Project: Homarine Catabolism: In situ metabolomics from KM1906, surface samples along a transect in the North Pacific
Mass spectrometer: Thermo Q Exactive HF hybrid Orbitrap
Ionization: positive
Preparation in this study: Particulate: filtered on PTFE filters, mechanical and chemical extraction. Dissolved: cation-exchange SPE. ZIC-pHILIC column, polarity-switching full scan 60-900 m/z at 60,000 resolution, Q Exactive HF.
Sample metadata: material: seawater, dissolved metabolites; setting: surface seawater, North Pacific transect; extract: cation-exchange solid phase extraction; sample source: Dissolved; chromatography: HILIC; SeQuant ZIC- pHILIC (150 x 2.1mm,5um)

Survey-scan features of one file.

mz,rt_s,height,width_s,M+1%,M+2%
129.091,150,1.9e4,10,-,-
113.071,150,1.9e4,7,-,-
202.975,151,3.9e4,15,-,-
193.102,151,2.6e4,21,-,-
215.045,151,2.0e4,14,-,-
388.212,151,1.8e4,13,-,-
160.023,151,1.7e4,63,-,-
105.045,152,3.8e4,19,-,-
139.087,152,1.5e4,13,-,-
164.071,152,1.5e4,7,-,-
133.105,153,3.1e4,97,-,-
71.050,153,2.2e4,75,-,-
141.983,153,2.1e4,88,-,-
104.107,153,1.9e4,34,-,-
400.888,154,7.1e4,155,-,-
552.871,154,2.2e4,18,-,-
302.306,154,2.0e4,6,-,-
170.154,154,1.8e4,9,-,-
185.154,154,1.7e4,12,-,-
432.238,154,1.7e4,12,-,-
186.066,155,4.6e4,28,-,-
164.034,155,2.8e4,21,-,-
151.112,155,2.8e4,49,-,-
84.045,155,2.0e4,13,-,-
124.112,155,2.0e4,28,-,-
343.154,155,1.6e4,11,-,-
165.139,155,1.6e4,8,-,-
162.033,155,6.8e4,13,-,-
163.039,155,3.7e4,18,-,-
125.096,155,2.4e4,82,-,-
184.097,155,1.6e4,6,-,-
123.056,156,6.5e4,18,-,-
124.040,156,2.4e4,31,-,-
231.159,156,2.0e4,6,-,-
356.280,156,1.8e4,25,-,-
124.097,157,6.6e4,18,-,-
355.935,157,1.9e4,12,-,-
382.130,157,1.5e4,5,-,-
251.985,158,1.9e4,23,-,-
381.384,158,1.8e4,15,-,-
447.348,158,1.8e4,6,-,-
356.881,159,2.1e4,11,-,-
482.406,159,1.5e4,7,-,-
84.056,160,6.8e4,20,-,-
709.515,160,1.8e4,16,-,-
233.186,160,1.7e4,5,-,-
208.170,162,2.0e4,86,-,-
208.181,162,1.8e4,19,-,-
243.207,162,1.7e4,6,-,-
191.053,163,2.2e4,47,-,-
101.079,163,1.9e4,45,-,-
109.065,163,1.8e4,21,-,-
212.212,164,3.1e4,52,-,-
152.128,164,2.0e4,13,-,-
239.128,164,2.0e4,116,-,-
371.327,164,1.7e4,6,-,-
274.274,165,8.5e4,457,-,-
140.071,165,3.2e4,30,-,-
186.149,165,2.8e4,49,-,-
382.877,165,2.3e4,28,-,-
97.042,165,2.2e4,19,-,-
105.034,165,2.0e4,10,-,-
186.953,166,2.9e4,46,-,-
78.034,166,1.9e4,10,-,-
208.191,166,1.5e4,7,-,-
342.107,167,4.0e4,91,-,-
358.235,168,2.5e4,49,-,-
357.099,168,2.4e4,39,-,-
227.324,168,2.0e4,24,-,-
275.277,168,1.8e4,9,-,-
108.045,168,1.5e4,14,-,-
391.961,168,3.0e4,26,-,-
136.112,168,2.7e4,47,-,-
184.038,169,2.2e4,24,-,-
366.373,169,1.6e4,14,-,-
396.916,170,3.5e4,78,-,-
123.081,170,1.9e4,10,-,-
208.181,170,1.8e4,15,-,-
521.359,170,1.6e4,11,-,-
264.160,170,1.5e4,6,-,-
369.135,171,6.4e4,71,-,-
228.232,171,4.4e4,77,-,-
159.030,171,3.0e4,21,-,-
382.130,171,2.3e4,10,-,-
208.155,171,2.2e4,25,-,-
97.051,171,2.2e4,8,-,-
227.201,171,1.9e4,37,-,-
340.348,171,1.7e4,11,-,-
191.082,171,1.6e4,19,-,-
263.042,171,1.5e4,6,-,-
91.051,172,3.3e4,60,-,-
181.015,172,2.3e4,30,-,-
85.051,172,2.1e4,18,-,-
425.267,172,1.5e4,14,-,-
215.045,172,1.5e4,15,-,-
119.086,172,1.5e4,7,-,-
107.050,173,1.9e4,8,-,-
185.154,173,1.6e4,10,-,-
155.082,173,1.6e4,9,-,-
185.944,174,2.8e4,11,-,-
193.095,174,2.2e4,37,-,-
232.096,174,2.2e4,8,-,-
73.040,174,1.6e4,6,-,-
131.075,175,7.5e4,20,-,-
226.211,175,1.5e4,7,-,-
177.066,177,2.4e4,58,-,-
318.300,177,1.9e4,25,-,-
262.144,177,1.6e4,22,-,-
182.027,177,1.5e4,13,-,-
318.028,178,3.5e4,34,-,-
176.071,178,2.3e4,49,-,-
153.057,178,2.1e4,18,-,-
246.243,178,1.9e4,13,-,-
120.081,178,1.8e4,8,-,-
214.984,178,1.7e4,8,-,-
86.084,178,1.4e4,15,-,-
384.359,179,3.7e4,39,-,-
289.248,179,2.3e4,20,-,-
493.328,179,2.2e4,35,-,-
147.077,179,2.0e4,20,-,-
158.097,179,2.0e4,50,-,-
167.082,179,1.9e4,18,-,-
170.154,179,1.9e4,17,-,-
112.112,179,1.7e4,15,-,-
306.181,179,1.7e4,6,-,-
213.094,179,1.5e4,16,-,-
294.952,180,7.1e4,70,-,-
196.080,180,1.5e4,19,-,-
355.934,180,1.5e4,11,-,-
126.066,180,2.3e4,55,-,-
322.910,180,2.2e4,59,-,-
371.327,180,1.9e4,20,-,-
191.013,180,1.7e4,20,-,-
93.070,180,1.6e4,36,-,-
105.034,181,2.1e4,23,-,-
350.326,181,2.0e4,7,-,-
438.379,181,1.9e4,31,-,-
153.127,181,1.5e4,8,-,-
497.969,181,1.5e4,9,-,-
198.149,181,1.4e4,8,-,-
148.051,182,1.9e4,12,-,-
104.107,182,1.8e4,8,-,-
182.118,182,1.7e4,24,-,-
304.176,182,1.6e4,10,-,-
156.044,182,1.5e4,7,-,-
263.041,182,1.5e4,11,-,-
146.081,182,1.5e4,4,-,-
316.188,183,1.7e4,27,-,-
145.097,183,1.6e4,35,-,-
153.077,184,1.4e4,7,-,-
289.249,185,2.4e4,14,-,-
241.963,185,1.7e4,25,-,-
89.060,186,1.9e4,10,-,-
183.030,186,1.6e4,14,-,-
265.061,186,1.5e4,19,-,-
343.154,187,1.6e4,35,-,-
120.081,187,1.5e4,31,-,-
189.149,187,1.5e4,10,-,-
239.966,188,1.9e4,22,-,-
148.097,188,1.6e4,35,-,-
251.223,188,1.6e4,28,-,-
200.128,189,2.1e4,8,-,-
183.102,189,1.8e4,20,-,-
142.004,190,2.4e4,33,-,-
192.138,190,1.5e4,7,-,-
127.112,191,1.4e4,7,-,-
141.066,192,1.7e4,54,-,-
113.079,193,2.2e4,35,-,-
227.322,193,1.8e4,19,-,-
521.359,194,1.7e4,26,-,-
399.394,194,1.6e4,10,-,-
264.160,194,1.6e4,34,-,-
65.027,194,1.5e4,18,-,-
88.096,194,2.0e4,87,-,-
356.280,195,2.0e4,132,-,-
166.108,195,1.6e4,19,-,-
140.071,195,1.5e4,6,-,-
93.041,196,5.3e4,229,-,-
168.946,196,2.1e4,27,-,-
227.201,196,1.9e4,63,-,-
163.058,196,1.9e4,16,-,-
184.038,196,1.8e4,27,-,-
170.154,196,1.5e4,24,-,-
113.071,197,3.2e4,35,-,-
709.516,197,2.1e4,38,-,-
142.098,197,2.0e4,18,-,-
394.353,197,1.7e4,19,-,-
95.019,198,1.9e4,24,-,-
104.037,198,1.8e4,7,-,-
256.059,199,1.8e4,25,-,-
304.176,199,1.6e4,7,-,-
208.108,200,2.2e4,19,-,-
183.169,200,2.1e4,49,-,-
230.065,200,1.7e4,10,-,-
88.022,200,1.7e4,7,-,-
171.055,200,1.6e4,14,-,-
212.033,201,2.0e4,42,-,-
273.254,201,1.9e4,141,-,-
152.128,201,1.7e4,7,-,-
168.123,201,1.5e4,17,-,-
